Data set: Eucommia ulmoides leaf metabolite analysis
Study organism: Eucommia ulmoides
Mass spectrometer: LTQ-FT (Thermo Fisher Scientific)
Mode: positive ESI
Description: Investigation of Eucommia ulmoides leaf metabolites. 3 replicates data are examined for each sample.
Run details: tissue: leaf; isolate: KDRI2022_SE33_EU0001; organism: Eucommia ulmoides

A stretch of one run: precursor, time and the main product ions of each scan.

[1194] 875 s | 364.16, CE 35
121.10:35 123.08:37 131.07:34 139.01:25 147.04:62 149.07:516 166.98:629 184.07:27 188.98:22 265.10:31 275.17:21 283.12:48 293.15:272 310.27:109 310.95:941 328.12:286 328.83:999 345.54:37 346.49:190

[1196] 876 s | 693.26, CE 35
329.26:999 527.20:151 632.89:111 657.39:180

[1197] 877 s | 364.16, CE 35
121.17:37 123.11:33 131.13:24 147.09:55 149.03:453 166.97:632 184.17:31 188.93:22 265.01:28 275.06:24 283.14:48 293.20:237 310.89:999 328.11:267 328.91:888 346.02:148 346.83:90

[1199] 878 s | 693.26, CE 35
291.28:292 332.68:515 397.33:471 420.43:387 633.31:999 634.36:357 675.40:151

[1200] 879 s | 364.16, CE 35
121.18:30 123.08:21 131.10:23 147.08:55 149.14:449 167.06:598 184.21:25 265.04:24 274.87:25 283.16:43 293.08:231 310.49:161 311.10:788 327.97:122 328.74:999 345.43:23 346.22:134 346.90:35

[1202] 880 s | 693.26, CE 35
309.01:228 390.99:222 527.32:999 580.44:412 598.99:179 633.62:576 675.42:200

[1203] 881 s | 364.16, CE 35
121.12:49 123.13:30 131.15:34 139.06:24 147.07:62 149.02:488 166.97:683 184.06:31 188.97:23 265.18:30 283.19:49 293.14:279 310.38:146 310.99:898 328.07:211 328.80:999 345.18:25 346.10:154 346.80:70

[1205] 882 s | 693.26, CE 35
203.09:180 335.05:609 340.94:178 505.44:144 509.29:197 510.25:474 527.20:193 528.48:999 531.20:454 593.61:219 649.03:167 665.42:289

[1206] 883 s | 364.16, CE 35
121.08:33 123.14:23 131.15:29 147.08:68 149.06:444 167.04:566 184.02:28 264.91:26 274.77:26 283.08:50 293.21:222 310.37:130 311.10:795 327.15:26 328.03:148 328.77:999 346.08:120 346.71:70

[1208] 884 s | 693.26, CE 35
297.32:186 347.28:417 365.22:751 369.35:440 437.14:84 527.26:999 528.39:559 531.25:755 532.43:138 555.20:450 561.15:316 569.14:71 573.05:146 655.89:283

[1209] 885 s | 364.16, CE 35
121.12:31 123.12:20 131.10:29 139.06:21 147.01:51 149.09:444 167.09:649 184.06:25 265.19:27 283.08:52 293.13:242 310.96:957 328.08:224 328.87:999 346.01:124 346.83:71

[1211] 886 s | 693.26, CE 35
230.83:29 347.34:67 351.03:26 365.20:64 369.18:64 383.25:20 509.23:143 509.99:26 512.98:51 525.25:29 527.27:999 528.33:130 531.29:168 532.18:103 661.19:22

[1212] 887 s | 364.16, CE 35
121.16:37 123.00:24 131.10:36 147.03:43 149.04:421 166.98:530 184.16:25 265.13:21 283.14:47 293.06:197 310.97:879 327.85:113 328.75:999 346.46:177

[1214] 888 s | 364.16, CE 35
121.13:34 131.07:21 147.06:66 149.06:491 167.05:576 184.13:29 188.93:22 265.17:25 275.05:22 283.15:61 292.55:27 293.21:221 310.33:139 311.09:828 327.20:21 328.13:180 328.79:999 346.14:181 346.97:47

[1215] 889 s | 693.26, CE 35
347.19:117 365.19:148 369.15:128 437.21:49 438.18:28 509.22:248 513.15:39 527.24:999 528.16:89 531.22:337 593.89:28 656.11:35 665.30:37

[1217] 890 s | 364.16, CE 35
121.01:33 131.08:29 147.13:36 149.09:343 167.01:514 184.14:24 274.85:24 283.06:50 293.07:200 310.22:96 311.07:742 327.88:108 328.76:999 345.52:36 346.15:107 346.80:68

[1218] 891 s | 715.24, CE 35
223.25:24 325.32:70 351.18:89 369.05:210 386.02:22 449.96:20 489.29:23 517.24:125 535.31:999 536.04:32 545.35:92 549.26:105 553.28:26 595.18:22 599.26:26 600.17:31 615.24:28 617.49:83 697.25:25

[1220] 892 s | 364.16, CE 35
121.12:27 147.03:39 149.07:404 166.94:502 184.10:30 265.11:25 283.11:51 292.46:30 293.11:189 310.37:125 310.98:697 327.64:36 328.70:999 345.65:41 346.52:138

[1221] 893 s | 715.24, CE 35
201.34:60 247.45:73 319.31:56 325.17:192 333.26:133 351.08:300 355.39:98 367.16:60 369.00:999 373.38:182 377.08:70 384.98:73 386.15:101 472.10:257 531.43:58 535.29:931 548.97:178 553.07:255 582.54:76 599.36:138 600.28:290 616.18:71 617.28:405 655.12:162 663.41:47 671.05:78 687.27:102 695.10:65

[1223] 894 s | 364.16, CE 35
121.12:59 123.11:22 131.11:30 139.10:25 147.00:50 149.09:515 166.46:61 167.11:536 184.12:46 265.04:26 274.94:21 283.11:45 293.15:208 310.28:90 310.97:939 328.12:264 328.90:999 345.46:33 346.13:131 346.81:96

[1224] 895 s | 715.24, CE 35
223.04:50 237.20:114 265.12:175 323.25:458 325.32:509 358.33:125 362.05:157 367.14:67 369.29:999 373.17:199 405.20:53 429.26:78 454.17:247 455.17:145 471.15:425 472.22:486 511.69:373 535.18:486 568.97:51 573.42:80 583.04:70 600.21:257 616.26:122 617.27:475 655.39:201 658.64:86 671.33:314 697.35:359

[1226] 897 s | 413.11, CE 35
185.13:37 203.05:60 215.06:45 233.07:621 395.11:999

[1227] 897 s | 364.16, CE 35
121.19:27 123.22:20 131.08:23 147.11:71 149.03:470 167.07:617 184.15:32 218.01:36 265.13:28 272.19:33 283.13:58 293.09:291 310.91:999 328.07:170 328.74:990 345.47:36 346.15:163 346.93:41 355.40:22

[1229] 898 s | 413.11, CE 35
185.08:40 203.17:55 215.14:45 233.03:609 395.09:999

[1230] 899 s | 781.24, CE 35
260.99:91 319.31:26 387.27:31 390.11:42 391.20:35 403.30:26 406.04:24 407.81:84 409.09:58 435.16:999 481.23:29 488.97:30 572.33:40 619.39:43 650.03:42 657.06:69 674.01:22 683.41:29 697.55:119 698.88:62 703.32:94 706.44:108 707.89:22 731.81:105 735.33:31 762.68:297 763.43:23 764.43:27

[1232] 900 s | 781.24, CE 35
391.29:25 401.07:26 435.20:999 489.76:24 538.16:28 567.69:67 576.55:88 597.38:29 601.20:48 637.41:21 680.79:27 697.61:128 698.75:34 706.95:53 762.25:41 763.33:71

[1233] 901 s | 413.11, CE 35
185.12:34 203.10:64 215.06:50 233.03:618 395.08:999

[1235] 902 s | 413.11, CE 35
185.12:32 203.11:59 215.10:36 233.06:625 395.07:999

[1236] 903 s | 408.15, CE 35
139.22:82 193.05:148 204.22:72 211.09:900 222.30:77 233.22:117 246.03:429 247.36:153 261.06:90 262.35:115 275.29:333 276.20:536 290.51:108 306.28:142 307.02:90 308.25:101 317.03:139 318.11:189 326.16:77 347.82:195 349.07:363 355.13:79 364.29:999 371.89:136 372.58:289 373.18:459 390.17:537 399.48:88

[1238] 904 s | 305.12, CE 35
143.09:999 185.08:195

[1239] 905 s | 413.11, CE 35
185.16:32 203.04:60 215.17:41 233.04:605 395.08:999

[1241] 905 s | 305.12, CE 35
143.08:999 185.14:116

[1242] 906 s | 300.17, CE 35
89.10:22 103.11:44 121.06:999 281.97:65 282.73:375

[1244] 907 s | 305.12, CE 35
143.10:999 185.13:113 214.99:25

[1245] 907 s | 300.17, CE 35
103.09:53 121.08:999 281.91:65 282.87:393

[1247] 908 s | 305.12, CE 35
143.07:999 185.12:124

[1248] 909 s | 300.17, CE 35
103.15:50 121.09:999 282.03:77 282.87:380

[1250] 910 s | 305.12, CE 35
143.07:999 185.14:126

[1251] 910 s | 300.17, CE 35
103.14:47 121.09:999 281.96:60 282.84:400

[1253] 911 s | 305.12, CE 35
127.14:26 143.08:999 185.07:86

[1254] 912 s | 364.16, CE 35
131.17:25 147.17:47 149.05:185 167.06:244 185.08:47 203.12:72 218.10:160 274.42:53 281.42:53 282.76:96 283.64:24 293.23:95 305.39:21 310.90:432 327.98:64 328.70:373 339.70:99 340.96:23 346.07:195 346.98:37 355.30:999

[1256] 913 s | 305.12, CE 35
127.08:45 143.13:999 185.08:167 287.20:41

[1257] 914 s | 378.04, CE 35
309.97:999

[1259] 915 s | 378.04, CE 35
309.97:999

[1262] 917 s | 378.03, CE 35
309.93:999

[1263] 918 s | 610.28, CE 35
174.14:29 195.11:151 196.09:24 224.14:27 236.15:80 365.24:112 366.25:59 368.23:112 369.30:31 380.21:21 397.26:996 398.29:337 413.21:21 434.17:37 436.23:132 437.21:49 448.23:999 449.24:370 577.31:202 578.28:131 591.50:29 592.31:35

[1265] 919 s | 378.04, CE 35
309.99:999

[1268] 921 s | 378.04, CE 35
309.98:999

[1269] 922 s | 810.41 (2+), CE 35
308.18:23 666.08:139 671.34:22 679.87:342 680.51:242 722.68:138 727.69:41 736.58:999 737.48:74 787.90:108 788.54:111 793.20:78 793.93:32 801.70:25 994.50:45 995.47:22 1065.44:69 1066.46:41 1164.53:178 1165.54:85 1221.52:62 1222.52:47

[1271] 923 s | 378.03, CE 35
309.96:999

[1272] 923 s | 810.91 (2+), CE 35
308.28:29 666.11:140 679.88:335 680.51:219 722.71:148 727.72:43 736.60:999 737.48:60 787.88:99 788.50:83 793.26:84 794.04:29 801.61:31 994.47:35 995.49:22 1065.45:77 1066.48:37 1164.51:161 1165.56:85 1221.60:67 1222.59:35
